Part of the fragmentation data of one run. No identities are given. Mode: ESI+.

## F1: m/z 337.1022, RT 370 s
337.1050[100],
335.1852[32],
127.0415[4],
178.9211[4],
192.1111[4],
205.0803[4],
254.1886[4],
277.1360[4],
221.1511[4],
335.2938[4],
157.0841[3],
317.1682[3],
293.1693[3],
293.1308[3]

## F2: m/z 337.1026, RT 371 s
337.1070[100],
335.1796[17],
335.2918[15],
313.2305[4],
229.0757[4],
293.1687[4],
149.1448[4],
135.0793[4],
318.1762[4],
193.0869[3],
219.1036[3],
335.1301[3],
335.2511[3]

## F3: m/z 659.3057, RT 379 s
349.1419[100],
659.3120[51],
367.1420[43],
385.1526[21],
645.3196[20],
333.1678[18],
350.1398[13],
334.1766[13],
371.1653[11],
347.1733[10],
368.1440[10],
386.1480[10],
293.0693[10],
353.1644[9]

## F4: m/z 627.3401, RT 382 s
333.1685[100],
334.1703[31],
337.1031[20],
335.1862[16],
321.2109[12],
297.0957[11],
336.1816[10],
191.0761[8],
315.1635[8],
316.2878[8],
451.2001[7],
619.7218[7],
252.0213[7],
317.1759[7]

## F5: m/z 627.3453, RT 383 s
333.1694[100],
337.1062[42],
334.1732[25],
315.1564[15],
317.1693[14],
311.1879[13],
84.0098[10],
625.3517[9],
149.0590[9],
335.1767[8],
489.8542[8],
332.0002[8],
610.3504[8],
318.1794[7]

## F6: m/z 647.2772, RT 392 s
337.1046[100],
338.1081[24],
333.1659[14],
149.0603[7],
334.1771[5]

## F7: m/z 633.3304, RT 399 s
337.1063[100],
338.1093[29],
339.1505[14],
339.2550[11],
633.3279[11],
319.1901[9],
469.2261[9],
335.1716[9],
485.2007[8],
597.2887[8],
334.1695[8],
289.2694[8],
226.0579[8],
350.1177[8]

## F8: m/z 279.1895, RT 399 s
277.2533[100],
277.1758[23],
279.1917[9],
261.1505[9],
260.0827[8],
136.0887[8],
139.0738[8],
163.0872[8],
231.1094[8],
249.0753[7],
275.8214[7],
201.0432[7],
261.2131[6],
231.1711[6]

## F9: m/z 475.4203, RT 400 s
238.2183[100],
239.2224[14],
253.2110[11],
355.1779[8],
455.1804[8],
357.6635[8],
220.1427[7],
261.1162[7],
415.2119[7],
279.1041[7],
473.2574[6],
245.1126[5],
249.1831[4]

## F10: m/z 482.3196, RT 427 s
482.3263[100],
184.0732[73],
301.1765[61],
125.0003[15],
205.1300[11],
302.1826[10],
185.0783[8],
303.1843[8],
184.1226[7],
224.1028[6],
464.3130[6],
299.1664[6],
326.6548[6],
373.7419[6]

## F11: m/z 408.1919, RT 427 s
408.1962[100],
390.1853[26],
219.1728[21],
187.1151[18],
293.0922[15],
311.1068[13],
159.1167[13],
276.0899[13],
273.0549[11],
367.1390[10],
255.0442[10],
208.1303[9],
219.2173[8],
265.1773[8]

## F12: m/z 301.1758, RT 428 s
301.1783[100],
299.1608[7],
183.0992[5],
299.2402[4],
225.0744[4],
279.0769[4],
155.0842[3],
260.1523[3],
189.0562[3],
137.0948[3],
153.1749[3],
171.1045[3],
117.0724[3],
131.0862[3]

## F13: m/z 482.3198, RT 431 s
482.3256[100],
184.0744[86],
104.1082[27],
124.9994[27],
479.2440[14],
465.2240[11],
480.2495[10],
299.2552[9],
405.2322[9],
259.1342[8],
480.3575[7],
300.2707[7],
464.3070[7],
205.1293[7]

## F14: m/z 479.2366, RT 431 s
184.0742[100],
479.2434[30],
104.1092[25],
125.0027[16],
254.1454[11],
369.6597[11],
332.2548[11],
302.1726[10],
477.0215[10],
477.2846[10],
311.1259[10],
235.1689[9],
299.2657[8],
461.2471[8]

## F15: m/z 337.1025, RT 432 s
337.1056[100],
320.2984[8],
183.1199[5],
207.1309[5],
139.0761[5],
184.9707[5],
319.2174[4],
231.0218[4],
281.1316[4],
320.2392[4],
335.2276[4],
93.0589[4],
170.0817[4],
292.2604[4]

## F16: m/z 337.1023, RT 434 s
337.1057[100],
320.2895[6],
207.1305[6],
335.2564[6],
147.1202[5],
279.2335[4],
293.1799[4],
165.0919[4],
318.1706[4],
317.1967[4],
321.1377[4],
149.0243[4],
267.1311[4],
335.1397[4]

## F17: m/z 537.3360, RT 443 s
537.3376[100],
374.2975[11],
337.1049[10],
184.0779[9],
383.1281[9],
199.0907[9],
360.1687[8],
157.1005[8],
431.1997[8],
303.1544[8],
309.1572[8],
528.7516[8],
217.1640[7],
523.3918[7]

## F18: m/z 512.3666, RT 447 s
512.3672[100],
184.0718[76],
104.1068[59],
125.0046[20],
166.0602[14],
161.1317[11],
181.0244[11],
281.2537[11],
239.1992[11],
307.0924[10],
432.2179[10],
163.1475[9],
198.0887[9],
457.0095[9]

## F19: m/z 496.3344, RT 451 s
184.0743[100],
496.3379[74],
235.1690[67],
494.3171[62],
493.3126[54],
104.1071[21],
236.1716[17],
203.1465[10],
313.2745[10],
168.0772[9],
380.2874[8],
263.2016[8],
265.1784[6],
125.0006[6]

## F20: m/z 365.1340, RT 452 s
365.1374[100],
363.2419[4],
225.7882[3],
363.2016[3],
330.2665[3],
163.1512[3],
253.0230[3],
99.9603[3],
355.1773[3],
237.1234[2],
235.1713[2],
184.0826[2],
362.2310[2],
171.0989[2]

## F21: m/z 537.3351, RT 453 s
537.3408[100],
534.3427[10],
269.2071[8],
301.1471[7],
184.0748[6],
329.1989[5],
535.3588[5],
475.2865[5],
302.1436[5],
281.2474[4],
425.2119[4],
472.7727[4],
534.8373[4],
279.1966[4]

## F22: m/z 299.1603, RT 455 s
299.1634[100],
258.2573[5],
257.1543[5],
125.0967[4],
171.0706[4],
261.1765[3],
184.0735[3],
179.1102[3],
98.9806[3],
247.0952[3],
274.1721[3],
200.1168[3],
293.1597[3],
282.0512[2]

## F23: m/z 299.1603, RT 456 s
299.1633[100],
282.2868[9],
257.1513[8],
297.1901[6],
239.2317[6],
297.2501[5],
186.2249[5],
127.0394[4],
207.1118[4],
173.1348[4],
227.1157[4],
207.1334[4],
237.8698[4],
127.0775[4]

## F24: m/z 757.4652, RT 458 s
757.4661[100],
184.0720[13],
719.4161[8],
627.6020[7],
754.4951[7],
365.1559[7],
50.9981[7],
465.2347[7],
277.2191[6],
713.8737[6],
753.5420[6],
755.4431[6],
481.2610[5],
187.1135[5]

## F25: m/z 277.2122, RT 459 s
149.0243[100],
277.2141[15],
161.0947[11],
275.1954[8],
150.0281[8],
237.1856[5],
275.2386[5],
221.1151[5],
229.1383[4],
233.1203[4]

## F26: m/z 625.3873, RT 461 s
625.3920[100],
184.0740[10],
513.2746[3],
622.4365[2],
337.1077[2],
124.9974[2],
365.1388[2],
345.1606[2],
171.0672[1],
140.0719[1],
177.1219[1],
287.1593[1],
391.1953[1],
185.0826[1]

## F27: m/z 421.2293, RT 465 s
421.2335[100],
419.3116[9],
146.9796[8],
251.2010[8],
259.1707[8],
355.1550[7],
253.0769[7],
309.2166[7],
321.1477[6],
177.1326[6],
317.1000[6],
365.1477[6],
217.1552[6],
274.1487[6]

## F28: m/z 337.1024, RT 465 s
337.1054[100],
335.1674[12],
321.2513[12],
299.1607[12],
320.7404[10],
284.1635[10],
189.1264[9],
148.0780[9],
124.9987[8],
247.2357[8],
273.1848[8],
335.1307[8],
227.1305[7],
184.0719[7]

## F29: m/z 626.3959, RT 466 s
184.0732[100],
626.4050[56],
185.0732[18],
365.1352[14],
333.1668[10],
421.2304[9],
501.3434[9],
124.9996[8],
373.1637[8],
366.1322[7],
624.3989[7],
175.1135[6],
163.0741[6],
184.1165[6]

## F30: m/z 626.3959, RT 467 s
626.4053[100],
184.0739[95],
365.1371[30],
333.1641[16],
185.0795[13],
333.2131[10],
125.0031[9],
366.1404[8],
230.1937[7],
357.2082[7],
624.3919[7],
137.1313[6],
104.1073[6],
623.3894[5]

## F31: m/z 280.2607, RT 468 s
149.0237[100],
150.0266[20],
168.0294[12],
205.0859[6],
165.0537[4],
119.0891[4],
278.2490[4],
121.0295[4],
122.0986[4]

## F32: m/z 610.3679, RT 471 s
184.0735[100],
610.3674[77],
608.3896[20],
337.1050[16],
185.0750[15],
333.1795[13],
301.1367[11],
125.0024[10],
291.2365[8],
365.1807[8],
349.1788[7],
126.0724[7],
186.0947[7],
296.1170[7]

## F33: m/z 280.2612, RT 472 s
149.0234[100],
280.2623[17],
278.2523[9],
150.0267[6],
107.0892[4],
263.2354[4],
151.1501[4]

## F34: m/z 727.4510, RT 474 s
727.4584[100],
184.0725[20],
723.5051[10],
365.1340[7],
338.1088[7],
335.1240[6],
464.2581[5],
146.9788[5],
724.3906[5],
133.1065[5],
142.0278[5],
460.2580[5],
680.7545[5],
724.4630[5]

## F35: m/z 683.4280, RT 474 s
683.4359[100],
184.0736[41],
680.4615[19],
168.0797[16],
366.2635[12],
186.0728[11],
374.2192[11],
681.4590[10],
321.1573[9],
594.1567[9],
597.3070[8],
280.0681[8],
365.1394[8],
374.2462[8]

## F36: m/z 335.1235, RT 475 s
335.1277[100],
333.1685[46],
221.1200[7],
299.2614[6],
139.0783[6],
150.9330[6],
179.0331[5],
275.1576[5],
181.9561[5],
269.0361[5],
333.2273[5],
249.1468[4],
105.0332[4]

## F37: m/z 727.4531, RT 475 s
727.4592[100],
184.0737[22],
214.1109[9],
335.1188[8],
405.2905[7],
188.0969[6],
258.1711[6],
423.3279[6],
670.3137[6],
706.4984[6],
337.1077[5],
419.1670[5],
227.2063[4],
723.5131[4]

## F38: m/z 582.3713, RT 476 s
301.1427[100],
184.0733[69],
582.3776[43],
302.1461[24],
303.1960[12],
185.0777[12],
303.1469[11],
337.1458[9],
279.0576[7],
125.0000[7],
580.3867[7],
303.2303[7],
335.1236[7],
180.0724[5]

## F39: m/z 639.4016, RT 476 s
639.4077[100],
184.0741[35],
365.1351[13],
335.1218[12],
365.1844[10],
637.3903[9],
363.2143[9],
636.4103[7],
635.4646[7],
359.2244[6],
363.2534[6],
373.2431[6],
173.0067[5],
331.2147[5]

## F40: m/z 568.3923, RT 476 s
184.0739[100],
568.3981[66],
301.1431[44],
302.1416[21],
289.2221[16],
335.1208[14],
315.1855[13],
293.1725[12],
140.8406[10],
294.1739[10],
247.1766[8],
257.2995[8],
295.2632[8],
239.1323[8]

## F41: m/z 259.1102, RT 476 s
259.1135[100],
105.0346[35],
181.0648[26],
153.0711[26],
127.0401[14],
152.0609[11],
106.0385[7],
151.1457[6],
182.0694[6],
257.1865[6],
98.9728[6],
222.2258[6],
219.1487[5],
169.0922[4]

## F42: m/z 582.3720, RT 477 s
301.1420[100],
302.1442[34],
184.0739[26],
582.3790[17],
303.1484[6]

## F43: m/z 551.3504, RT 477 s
551.3575[100],
301.1402[28],
184.0721[27],
465.2511[15],
271.1832[14],
413.3257[11],
317.1253[9],
279.1635[8],
302.1416[8],
469.2388[7],
277.2164[7],
246.0492[7],
549.4249[7],
537.3736[6]

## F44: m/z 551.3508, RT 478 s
551.3557[100],
184.0741[19],
301.1406[14],
287.1450[8],
185.0748[8],
277.2138[8],
271.1847[8],
257.1746[6],
313.2090[6],
119.0888[6],
413.3198[6],
186.1188[6],
336.6765[5],
402.7233[5]

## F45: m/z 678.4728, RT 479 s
678.4788[100],
184.0739[50],
365.1371[19],
301.1360[18],
574.2225[16],
291.2242[16],
663.4355[13],
478.2705[13],
292.2324[12],
661.4551[11],
662.4654[11],
247.2065[11],
351.1519[11],
220.1223[10]

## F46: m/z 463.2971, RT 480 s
463.3021[100],
184.0766[12],
209.1935[8],
231.1783[8],
461.2722[7],
460.2690[5],
293.2567[5],
224.1506[5],
297.0802[5],
150.0252[5],
186.1297[5],
302.1406[5],
359.7538[5],
177.0901[5]

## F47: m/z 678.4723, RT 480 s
184.0738[100],
678.4739[99],
661.4458[28],
247.2073[27],
248.2122[24],
365.1268[21],
124.9987[21],
185.0714[20],
292.2427[20],
163.0791[19],
291.2278[19],
400.1891[18],
521.8275[17],
497.7782[17]

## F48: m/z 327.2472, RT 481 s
327.2505[100],
285.2827[11],
325.2312[11],
149.0234[9],
307.2259[8],
186.2222[8],
285.2040[7],
289.2090[7],
266.2542[7],
155.0682[7],
161.0766[6],
192.9281[6],
310.2732[6],
305.1584[6]

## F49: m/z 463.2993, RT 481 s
463.3035[100],
461.2730[9],
111.0388[7],
186.0865[6],
376.2382[6],
227.2013[6],
231.1766[6],
188.0287[5],
257.1494[5],
150.0651[5],
356.6824[5],
386.0848[5],
188.1078[5],
230.1275[5]

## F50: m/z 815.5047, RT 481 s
815.5164[100],
184.0754[18],
811.5550[6],
812.5596[6],
733.3113[4],
441.2605[4],
510.7794[4],
811.4203[4],
421.2166[3],
496.3676[3],
459.2857[3]

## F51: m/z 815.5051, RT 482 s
815.5104[100],
184.0709[21],
812.5597[6],
811.5374[6],
185.0757[5],
680.4583[5],
200.1094[5],
549.7919[4],
494.2523[4],
247.2000[4],
429.2359[4],
419.2839[4],
813.4684[3],
811.4549[3]

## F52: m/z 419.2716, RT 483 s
209.1902[100],
210.1931[26],
293.1407[17],
301.1416[15],
417.2371[14],
130.0132[11],
121.1049[10],
233.1480[10],
285.1646[9],
223.7636[9],
401.2462[9],
284.1660[9],
317.6951[8],
399.2461[7]

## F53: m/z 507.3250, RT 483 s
507.3264[100],
301.1420[11],
104.1068[11],
184.0730[9],
381.1887[7],
421.2149[6],
124.9996[5],
243.1193[5],
142.0575[4],
155.0714[4],
302.1496[4],
287.1415[3],
382.1906[3],
116.1026[3]

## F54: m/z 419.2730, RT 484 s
419.2762[100],
209.1905[50],
210.1957[19],
293.1399[8],
211.1772[6],
403.2690[4],
286.2010[4],
191.1886[4],
161.1086[4],
161.1540[4],
295.2412[4],
196.1024[3],
301.1538[3],
227.2036[3]

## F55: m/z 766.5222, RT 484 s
184.0717[100],
766.5250[85],
247.2058[31],
750.5032[25],
419.2640[22],
248.2082[20],
749.5236[20],
123.0866[18],
366.1478[17],
311.1453[16],
147.0844[16],
625.7242[16],
235.0368[15],
137.1027[15]

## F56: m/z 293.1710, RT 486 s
293.1717[100],
291.2309[17],
177.1312[14],
260.2310[14],
125.0818[12],
127.0034[11],
181.0497[11],
124.0731[11],
126.0923[11],
275.2265[10],
277.2199[10],
291.1626[10],
291.1920[9],
291.2719[9]

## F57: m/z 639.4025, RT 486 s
639.4075[100],
184.0725[11],
636.4685[3],
553.2978[3],
168.0738[2],
200.0976[2],
637.3927[1],
311.1937[1],
337.0987[1],
184.1381[1],
131.0835[1],
254.1696[1],
396.7393[1],
636.3995[1]

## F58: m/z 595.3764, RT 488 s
595.3822[100],
184.0742[13],
509.2738[2],
209.1916[2],
301.1415[2],
185.0762[2],
186.0881[2],
125.0009[2],
510.2747[1],
333.1862[1],
210.1874[1],
183.1021[1],
243.1211[1],
283.2332[1]

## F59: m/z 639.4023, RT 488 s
639.4080[100],
184.0743[9],
331.2206[2],
606.2397[2],
430.2683[2],
610.4028[2],
258.1017[1],
636.4063[1],
337.1075[1],
636.4484[1],
637.4240[1],
419.2470[1],
620.7568[1],
297.0220[1]

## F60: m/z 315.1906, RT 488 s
315.1935[100],
149.0594[32],
281.2343[11],
313.2479[10],
313.1877[10],
277.2495[9],
274.1817[7],
219.1086[7],
275.2002[7],
282.1589[7],
253.1940[7],
105.0289[6],
204.1510[6],
273.1783[6]

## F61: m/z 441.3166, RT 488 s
231.1737[100],
232.1757[19],
249.1832[18],
209.1888[12],
315.1822[11],
441.3211[8],
231.1337[7],
165.0933[6],
202.0866[5],
250.1826[5],
121.0677[5],
379.2684[4],
439.2625[4]

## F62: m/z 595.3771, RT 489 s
595.3810[100],
184.0748[11],
243.1201[2],
593.4239[2],
199.0959[2],
200.1023[2],
171.0665[2],
230.1126[1],
470.2438[1],
575.3045[1],
566.4144[1],
592.5281[1],
184.0434[1],
376.2837[1]

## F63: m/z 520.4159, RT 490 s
520.4202[100],
315.1946[23],
518.3605[12],
301.1476[12],
184.0735[11],
316.2003[9],
459.2739[8],
338.1595[8],
104.1056[7],
379.7870[7],
79.0184[7],
204.1754[7],
499.3675[6],
223.2059[6]

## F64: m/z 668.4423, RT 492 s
184.0738[100],
618.4164[40],
666.4327[27],
668.4472[25],
619.4150[12],
185.0744[12],
104.1076[11],
401.2263[8],
287.2019[8],
333.1664[8],
417.7556[8],
106.9854[8],
223.1035[8],
327.2283[7]

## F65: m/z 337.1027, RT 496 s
337.1059[100],
293.1730[11],
320.2972[11],
321.2764[10],
335.2569[10],
335.1242[9],
289.2622[8],
314.2416[7],
235.1205[7],
295.2221[7],
335.1798[7],
221.1220[7],
137.0937[7],
175.1503[6]

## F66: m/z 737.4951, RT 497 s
737.5023[100],
184.0718[36],
137.0592[12],
477.3528[11],
313.1461[10],
734.4380[9],
734.5419[8],
375.2532[8],
361.2039[8],
103.0401[8],
481.3537[8],
425.2203[8],
203.0662[8],
142.9514[7]

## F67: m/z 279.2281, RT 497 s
149.0249[100],
223.2075[64],
277.2591[30],
279.2299[20],
277.2164[18],
107.0823[9],
245.2199[9],
277.1795[8],
135.0826[8],
165.1696[8],
108.0806[7],
179.1072[7],
161.1000[7],
182.1707[7]

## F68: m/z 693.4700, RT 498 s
693.4759[100],
184.0743[36],
309.2710[8],
630.3824[8],
571.7719[6],
691.4240[6],
391.2921[6],
341.2639[6],
155.0831[5],
405.2064[5],
452.0543[5],
305.2461[4],
406.2420[4],
360.2198[4]

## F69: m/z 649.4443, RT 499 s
649.4512[100],
184.0752[26],
337.1054[11],
338.1118[10],
646.4003[8],
589.3532[6],
185.0739[6],
646.5099[6],
294.2901[5],
341.6988[5],
119.0478[5],
331.2204[5],
554.6393[5],
196.0795[5]

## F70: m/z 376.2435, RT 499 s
376.2466[100],
374.2378[25],
169.1958[16],
374.3644[13],
169.0508[12],
184.0701[12],
374.3150[11],
357.2635[8],
113.0984[8],
133.1040[8],
175.0164[8],
98.9728[8],
170.1990[8],
328.2176[8]

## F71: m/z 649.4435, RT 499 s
649.4495[100],
184.0740[19],
337.1076[13],
376.2487[8],
377.2521[6],
315.1557[5],
339.1890[5],
333.1667[5],
346.2433[5],
519.7863[4],
646.3517[4],
323.2677[4],
253.1438[4],
647.4091[4]

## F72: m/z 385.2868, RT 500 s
385.2922[100],
181.0499[17],
383.2261[12],
194.1152[10],
255.1279[10],
341.2163[8],
327.1195[8],
251.1700[7],
303.1550[7],
272.1540[7],
153.0622[6],
184.0736[6],
199.0553[6],
324.3369[5]

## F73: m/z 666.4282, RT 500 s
184.0747[100],
666.4333[57],
663.4752[21],
376.2505[11],
664.4349[9],
297.2435[8],
367.2162[7],
313.2520[6],
145.0349[6],
598.7233[6],
664.3288[6],
256.0888[6],
298.0689[6],
539.3108[6]

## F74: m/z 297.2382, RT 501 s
297.2396[100],
295.2817[16],
257.2431[7],
277.2518[7],
294.2800[7],
295.1922[6],
281.2484[4],
237.2156[4],
280.2400[4],
239.1939[4],
279.2658[4],
282.2772[3],
206.1239[3],
239.1309[3]

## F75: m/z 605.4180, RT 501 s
605.4229[100],
184.0724[48],
297.2382[16],
298.2469[11],
168.0731[8],
341.2675[8],
307.2599[8],
547.3929[7],
603.3784[7],
337.0946[7],
119.0866[7],
319.2910[7],
333.1597[6],
587.4351[6]

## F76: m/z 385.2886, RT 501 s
385.2925[100],
199.0614[9],
181.0495[8],
135.1147[8],
152.1593[8],
234.1938[7],
141.0552[6],
137.0613[6],
184.0734[6],
125.0008[5],
166.1191[5],
339.1913[4],
182.0486[4],
383.1480[4]

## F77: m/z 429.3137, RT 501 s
429.3182[100],
223.2049[28],
209.1917[23],
209.1538[13],
221.1859[13],
427.2743[11],
184.0793[11],
413.2601[10],
388.2326[10],
239.1626[9],
205.0944[9],
138.0877[9],
427.3048[8],
407.2700[8]

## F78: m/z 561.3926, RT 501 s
561.3963[100],
297.2385[19],
298.2524[7],
323.2575[7],
335.1763[7],
307.2654[6],
540.4170[6],
309.2764[6],
321.2482[5],
280.2444[5],
357.2455[5],
209.1588[5],
140.0696[5],
408.7443[5]

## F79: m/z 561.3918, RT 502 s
561.3934[100],
297.2384[19],
298.2448[9],
333.1623[8],
543.4081[8],
168.0794[7],
321.2411[7],
209.1932[6],
184.0742[6],
558.3373[6],
280.0777[5],
559.4091[5],
164.9280[5],
341.2296[5]

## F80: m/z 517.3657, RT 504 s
297.2399[100],
517.3708[85],
223.2074[19],
298.2448[17],
293.1742[15],
309.2792[9],
293.2433[7],
306.2478[6],
294.2843[6],
499.3574[6],
186.1299[5],
181.0290[5],
353.1454[5],
116.9887[5]

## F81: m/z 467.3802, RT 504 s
245.1888[100],
246.1915[21],
263.1988[10]

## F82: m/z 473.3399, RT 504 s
473.3427[100],
245.1897[12],
225.0726[11],
251.2087[9],
253.2125[9],
251.2348[8],
249.1809[7],
189.0573[7],
223.2072[6],
252.2267[6],
250.1920[6],
236.1429[5],
370.7878[5],
151.8800[4]

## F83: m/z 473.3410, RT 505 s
473.3462[100],
253.2140[25],
249.1829[24],
245.1917[20],
223.2079[13],
225.0730[11],
239.2018[10],
250.2180[8],
207.0663[7],
224.2077[7],
151.0769[7],
246.1916[7],
247.2104[6],
263.1971[6]

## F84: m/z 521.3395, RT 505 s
297.2409[100],
521.3433[96],
223.2059[30],
301.1412[25],
298.2416[25],
184.0707[16],
301.2110[10],
239.2008[9],
299.2474[8],
224.2096[8],
379.8143[7],
518.3656[7],
518.3958[6],
386.7096[6]

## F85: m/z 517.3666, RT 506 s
297.2412[100],
517.3715[30],
294.2794[27],
298.2438[24],
223.2049[13],
293.1743[12],
261.2143[9],
279.2315[9],
279.9747[9],
499.3578[8],
311.2607[8],
243.1217[7],
398.2298[7],
297.1700[7]

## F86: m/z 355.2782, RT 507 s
355.2824[100],
332.3003[24],
331.3004[23],
136.1150[16],
182.1189[15],
117.0722[13],
315.2322[10],
184.0694[10],
193.1955[10],
313.2954[9],
195.1165[9],
199.0639[9],
313.0994[8],
137.0959[8]

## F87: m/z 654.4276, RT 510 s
184.0741[100],
376.2450[60],
377.2484[57],
652.4594[48],
297.2359[34],
654.4325[29],
378.2498[14],
634.4513[10],
316.2150[9],
338.1169[9],
337.1034[8],
239.1976[8],
377.1717[8],
298.2430[8]

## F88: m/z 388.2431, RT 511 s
388.2464[100],
149.0208[11],
300.1491[9],
161.0688[8],
233.2269[8],
225.1521[7],
292.6848[7],
378.7764[7],
359.1765[7],
277.1229[6],
331.2318[6],
385.2971[5],
203.0744[5],
199.0611[5]

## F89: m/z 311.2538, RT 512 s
311.2564[100],
209.1156[12],
237.1131[9],
309.2372[9],
291.2627[7],
255.1244[5],
105.0340[4],
293.1736[4],
309.1968[3],
167.1063[3],
125.0275[3],
280.7173[3],
163.1082[3],
281.2040[3]

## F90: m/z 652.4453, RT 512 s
184.0739[100],
652.4509[41],
376.2476[18],
311.2577[14],
650.4489[12],
365.1407[10],
622.4231[10],
621.4501[10],
377.2459[9],
389.2426[9],
363.2940[9],
649.4036[8],
361.1693[8],
312.2617[8]

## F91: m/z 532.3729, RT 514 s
311.2563[100],
532.3809[56],
309.2749[26],
312.2606[20],
307.2658[17],
309.2032[17],
473.2991[16],
223.2073[15],
310.2797[13],
310.2453[12],
297.2386[12],
302.2165[11],
323.2540[11],
303.2089[10]

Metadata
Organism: Tunicata
Acquired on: Bruker Maxis qTOF
Preparation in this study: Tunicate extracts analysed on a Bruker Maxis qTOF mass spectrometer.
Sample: material: tunicate extract; method: Bruker Maxis qTOF; setting: South Africa marine collection
Title: South African Tunicate Collection
Keywords: Tunicates
